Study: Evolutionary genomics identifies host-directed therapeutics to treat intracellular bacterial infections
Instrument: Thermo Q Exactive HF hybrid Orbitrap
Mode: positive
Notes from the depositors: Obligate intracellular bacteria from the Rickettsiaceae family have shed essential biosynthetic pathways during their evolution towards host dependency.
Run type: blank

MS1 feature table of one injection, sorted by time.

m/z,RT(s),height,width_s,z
64.0159,425,6.7e5,10,-
234.9562,425,2.0e5,36,-
208.1392,425,1.6e5,4,-
186.9809,425,1.4e5,30,-
229.9064,426,7.8e4,15,-
206.1356,426,9.8e5,3,-
85.0284,426,2.8e5,3,-
214.1464,426,1.9e5,20,-
214.0702,426,1.7e5,12,-
163.1155,426,1.2e5,3,-
204.1231,427,9.6e4,6,-
197.1676,427,7.7e4,7,-
136.0618,428,1.1e6,8,-
86.0964,428,4.1e5,59,-
114.0662,428,2.5e5,59,-
139.9878,428,1.3e5,31,-
196.1185,428,8.1e4,21,-
132.1019,429,1.0e6,10,1
241.1119,429,5.5e5,3,-
264.1002,429,4.6e5,4,1
286.0820,429,1.6e5,4,-
197.0969,429,8.8e4,3,-
140.0681,429,1.4e5,3,-
141.1070,429,1.0e5,3,-
127.1427,429,2.6e5,4,-
113.1074,429,1.4e5,4,-
176.1392,429,1.1e5,4,-
337.0640,429,8.9e4,3,-
221.1383,429,7.9e4,20,-
224.1107,430,5.2e5,4,-
133.0971,430,5.1e5,4,-
223.0746,430,8.8e4,3,-
247.0991,430,3.7e5,4,1
179.1115,430,2.0e5,4,-
214.1086,430,1.5e5,15,-
214.0670,430,1.0e5,5,-
146.0811,430,9.9e4,5,-
269.0809,431,1.1e5,4,-
164.0917,431,1.1e5,4,-
213.2114,431,7.7e4,5,-
